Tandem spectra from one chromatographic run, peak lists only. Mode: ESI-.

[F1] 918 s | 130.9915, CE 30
strong (>30%): 61.987

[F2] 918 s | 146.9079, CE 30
strong (>30%): 61.987

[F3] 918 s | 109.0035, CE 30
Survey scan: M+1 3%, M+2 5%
strong (>30%): 71.927 81.992 99.925 109.004

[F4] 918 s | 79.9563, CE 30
strong (>30%): 79.956

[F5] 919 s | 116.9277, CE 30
strong (>30%): 116.928
medium (5-30%): 66.009 99.925
weak (<5%): 90.009 90.014 100.925

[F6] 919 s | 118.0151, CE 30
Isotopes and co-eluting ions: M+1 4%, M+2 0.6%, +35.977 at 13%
strong (>30%): 66.009 118.015
medium (5-30%): 100.925

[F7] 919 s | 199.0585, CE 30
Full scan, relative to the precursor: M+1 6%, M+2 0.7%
strong (>30%): 61.987
weak (<5%): 136.862 164.835 164.906

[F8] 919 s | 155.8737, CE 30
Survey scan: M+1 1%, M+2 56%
strong (>30%): 57.975 80.964 85.003 155.874
medium (5-30%): 77.005 93.001 96.959 113.925
weak (<5%): 66.009 120.841

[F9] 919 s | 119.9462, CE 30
strong (>30%): 61.987

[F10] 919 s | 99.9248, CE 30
strong (>30%): 99.925
weak (<5%): 51.956 55.395 59.458 69.382 92.626

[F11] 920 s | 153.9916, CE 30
strong (>30%): 85.003 87.999 127.025 153.992
medium (5-30%): 66.009
weak (<5%): 69.993 96.959 102.030 103.995 112.937

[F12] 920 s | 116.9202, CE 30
strong (>30%): 66.009 99.925
medium (5-30%): 90.009 100.925

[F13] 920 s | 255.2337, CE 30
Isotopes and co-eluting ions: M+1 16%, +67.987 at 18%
strong (>30%): 255.234
medium (5-30%): 147.860 164.910 164.962

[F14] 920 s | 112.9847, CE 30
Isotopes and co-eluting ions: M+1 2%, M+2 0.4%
strong (>30%): 68.995
weak (<5%): 95.951 112.985

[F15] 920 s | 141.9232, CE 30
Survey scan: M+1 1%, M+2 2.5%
strong (>30%): 99.925
medium (5-30%): 100.925 109.933 141.923

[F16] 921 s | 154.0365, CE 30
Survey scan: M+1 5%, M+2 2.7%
strong (>30%): 85.003 87.999 127.025
medium (5-30%): 66.009 154.037
weak (<5%): 61.060 96.959 102.030

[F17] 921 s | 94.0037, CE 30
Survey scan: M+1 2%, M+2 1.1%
strong (>30%): 79.956 94.004
medium (5-30%): 66.009 67.001

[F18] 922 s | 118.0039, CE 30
strong (>30%): 66.009
medium (5-30%): 100.925 118.004

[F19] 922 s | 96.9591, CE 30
strong (>30%): 96.959
medium (5-30%): 79.956
weak (<5%): 76.027 85.112 93.026

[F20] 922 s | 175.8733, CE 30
strong (>30%): 95.916
weak (<5%): 79.956 138.860 164.916 172.209

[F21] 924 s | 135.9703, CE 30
strong (>30%): 109.941 135.970
medium (5-30%): 65.013 66.009 80.964 93.020 109.051
weak (<5%): 65.997 87.999

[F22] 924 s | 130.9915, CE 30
strong (>30%): 61.987

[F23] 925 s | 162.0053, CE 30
strong (>30%): 61.987 66.009 115.920 118.015
medium (5-30%): 116.920
weak (<5%): 118.992 125.899 127.897

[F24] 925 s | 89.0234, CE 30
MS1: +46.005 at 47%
strong (>30%): 89.023
medium (5-30%): 53.185 59.265 86.515 86.577

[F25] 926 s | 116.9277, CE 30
strong (>30%): 116.928
medium (5-30%): 66.009 99.925
weak (<5%): 60.903 66.091 72.037 76.953 90.009 100.925

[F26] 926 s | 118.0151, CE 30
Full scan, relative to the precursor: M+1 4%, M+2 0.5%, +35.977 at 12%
strong (>30%): 66.009 118.015
medium (5-30%): 100.925

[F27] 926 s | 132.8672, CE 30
strong (>30%): 68.995 115.920 132.867
medium (5-30%): 112.985
weak (<5%): 53.034 61.987 90.009 106.004

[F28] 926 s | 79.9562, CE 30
strong (>30%): 79.956
weak (<5%): 50.980

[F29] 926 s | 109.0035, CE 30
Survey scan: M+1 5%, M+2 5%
strong (>30%): 67.017 81.992 99.925 109.003

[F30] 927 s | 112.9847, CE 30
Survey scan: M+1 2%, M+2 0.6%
strong (>30%): 68.995
weak (<5%): 95.952 112.985

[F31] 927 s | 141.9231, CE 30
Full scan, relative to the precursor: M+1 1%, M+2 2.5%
strong (>30%): 99.925
medium (5-30%): 100.925 109.933 141.923

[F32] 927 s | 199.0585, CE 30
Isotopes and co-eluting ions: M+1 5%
strong (>30%): 61.987
weak (<5%): 164.859 164.910

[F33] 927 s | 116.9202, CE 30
strong (>30%): 66.009 99.925
medium (5-30%): 90.009 100.925
weak (<5%): 73.028

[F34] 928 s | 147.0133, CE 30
strong (>30%): 61.987

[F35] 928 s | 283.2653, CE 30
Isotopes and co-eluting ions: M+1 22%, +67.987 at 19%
strong (>30%): 283.265
medium (5-30%): 75.094 93.036 139.043 164.912

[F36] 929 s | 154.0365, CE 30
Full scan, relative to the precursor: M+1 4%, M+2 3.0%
strong (>30%): 85.003 87.999 127.025
medium (5-30%): 66.009 96.959 154.037
weak (<5%): 53.950 102.030 103.994

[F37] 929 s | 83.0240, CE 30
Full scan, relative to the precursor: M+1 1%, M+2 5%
strong (>30%): 83.024
medium (5-30%): 66.958
weak (<5%): 63.134

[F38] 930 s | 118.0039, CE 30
strong (>30%): 66.009
medium (5-30%): 118.004

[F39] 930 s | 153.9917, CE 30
strong (>30%): 66.008 87.999 127.025 153.992
medium (5-30%): 63.934 85.003

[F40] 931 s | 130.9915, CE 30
strong (>30%): 102.988
medium (5-30%): 61.987 74.993 86.993 118.965
weak (<5%): 58.998 89.980 103.988 123.098

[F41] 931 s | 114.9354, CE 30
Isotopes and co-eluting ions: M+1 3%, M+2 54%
strong (>30%): 86.993 102.988 114.936
medium (5-30%): 70.998 71.049
weak (<5%): 59.013

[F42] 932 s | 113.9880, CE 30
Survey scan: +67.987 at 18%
strong (>30%): 86.993 102.988
medium (5-30%): 70.998 71.049
weak (<5%): 83.999

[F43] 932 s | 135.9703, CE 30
strong (>30%): 92.919 109.051 135.970
medium (5-30%): 65.013 66.008 80.964 91.922 91.938 92.993 93.020 109.941
weak (<5%): 93.045 94.867

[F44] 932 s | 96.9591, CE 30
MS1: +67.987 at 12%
strong (>30%): 96.959
medium (5-30%): 79.956
weak (<5%): 78.958

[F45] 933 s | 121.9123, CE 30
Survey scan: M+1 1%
strong (>30%): 57.974
medium (5-30%): 121.912

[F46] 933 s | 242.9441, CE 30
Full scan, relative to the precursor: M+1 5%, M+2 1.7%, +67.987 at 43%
strong (>30%): 146.961 174.956
medium (5-30%): 118.966
weak (<5%): 130.965 164.907

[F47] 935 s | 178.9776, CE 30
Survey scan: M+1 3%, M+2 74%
strong (>30%): 90.997 134.987
medium (5-30%): 150.954 178.978

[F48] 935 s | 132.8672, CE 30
strong (>30%): 132.867
weak (<5%): 104.984

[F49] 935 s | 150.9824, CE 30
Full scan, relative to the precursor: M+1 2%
strong (>30%): 63.002 106.992
medium (5-30%): 94.992 96.988 106.972 136.016 150.983
weak (<5%): 78.977

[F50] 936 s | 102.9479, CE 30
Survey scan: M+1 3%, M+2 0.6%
strong (>30%): 87.924
weak (<5%): 85.010

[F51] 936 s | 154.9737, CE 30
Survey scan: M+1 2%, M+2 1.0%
strong (>30%): 66.993 110.984
medium (5-30%): 154.974

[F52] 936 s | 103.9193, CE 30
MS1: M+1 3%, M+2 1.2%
strong (>30%): 103.919
medium (5-30%): 87.924
weak (<5%): 50.308 53.572 53.762 59.729 63.639 64.816 75.762 93.272 99.622

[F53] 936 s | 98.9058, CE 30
strong (>30%): 98.906
weak (<5%): 56.059 58.022

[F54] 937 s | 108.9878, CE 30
strong (>30%): 64.998
medium (5-30%): 96.988 108.988
weak (<5%): 64.944 78.977

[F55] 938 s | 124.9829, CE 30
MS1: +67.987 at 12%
strong (>30%): 80.993
medium (5-30%): 96.988

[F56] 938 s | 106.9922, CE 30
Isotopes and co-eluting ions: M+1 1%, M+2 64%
strong (>30%): 63.002 94.992
medium (5-30%): 76.981
weak (<5%): 58.971 106.992

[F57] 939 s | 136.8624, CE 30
strong (>30%): 92.919 136.862
medium (5-30%): 92.993 93.045
weak (<5%): 87.924 93.034 108.021 123.876

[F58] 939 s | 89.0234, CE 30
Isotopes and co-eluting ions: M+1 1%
strong (>30%): 89.023
weak (<5%): 55.617 64.323 71.013 78.992

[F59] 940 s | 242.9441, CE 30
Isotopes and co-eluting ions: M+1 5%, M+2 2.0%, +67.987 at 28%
strong (>30%): 146.961 174.956
medium (5-30%): 118.965
weak (<5%): 102.948 146.938

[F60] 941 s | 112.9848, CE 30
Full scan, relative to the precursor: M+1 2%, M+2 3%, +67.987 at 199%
strong (>30%): 68.995
medium (5-30%): 54.595 58.737 59.230 62.770 80.486 83.150 84.990 91.503 92.630 106.273 106.318

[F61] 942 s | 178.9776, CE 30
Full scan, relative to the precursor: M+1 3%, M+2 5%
strong (>30%): 90.997 134.987
medium (5-30%): 178.978

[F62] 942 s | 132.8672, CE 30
strong (>30%): 132.867
weak (<5%): 54.044 74.088

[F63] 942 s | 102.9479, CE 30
strong (>30%): 87.924
medium (5-30%): 51.118 53.089 53.145 55.083 60.530 81.301 83.338 92.625

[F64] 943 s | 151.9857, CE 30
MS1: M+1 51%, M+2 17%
strong (>30%): 64.998 108.988
medium (5-30%): 63.002 106.992 107.996

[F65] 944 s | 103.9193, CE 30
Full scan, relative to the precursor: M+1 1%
strong (>30%): 103.919
weak (<5%): 54.408 55.330 59.235 69.999 87.924

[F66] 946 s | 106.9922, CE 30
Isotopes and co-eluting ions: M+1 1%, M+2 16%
strong (>30%): 63.002 94.992
medium (5-30%): 76.981 106.992

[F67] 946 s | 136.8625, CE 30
strong (>30%): 92.919 136.862
medium (5-30%): 92.993 93.033
weak (<5%): 63.035 63.058 87.924 96.061 109.040

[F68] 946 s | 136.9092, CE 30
strong (>30%): 92.919
medium (5-30%): 93.034
weak (<5%): 61.978 66.978 92.993 124.073

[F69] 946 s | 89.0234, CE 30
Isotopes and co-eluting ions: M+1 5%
strong (>30%): 89.023
weak (<5%): 60.044 71.012 76.111

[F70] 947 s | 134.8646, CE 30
strong (>30%): 90.997 134.865
weak (<5%): 76.981 90.924 94.992 113.148

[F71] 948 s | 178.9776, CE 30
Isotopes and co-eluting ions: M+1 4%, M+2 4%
strong (>30%): 90.997 134.987
medium (5-30%): 178.978

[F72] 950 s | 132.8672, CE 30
strong (>30%): 132.867
weak (<5%): 59.080 112.346 113.086 129.370

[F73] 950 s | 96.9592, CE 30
strong (>30%): 96.959
medium (5-30%): 78.958 79.956

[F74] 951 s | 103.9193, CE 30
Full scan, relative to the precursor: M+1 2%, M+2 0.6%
strong (>30%): 103.919
medium (5-30%): 87.924
weak (<5%): 60.766 73.161 93.355

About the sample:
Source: Homo sapiens
MS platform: Thermo Q Exactive Orbitrap
Sample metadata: material: cultured cells; method: negative mode, reversed phase; treatment: normoxia (control); time: 24 h; strain: T24 bladder cancer cell line; chromatography: Reversed phase; Acquity UPLC HSS T3 (150 x 2.1mm,1.8um)
Data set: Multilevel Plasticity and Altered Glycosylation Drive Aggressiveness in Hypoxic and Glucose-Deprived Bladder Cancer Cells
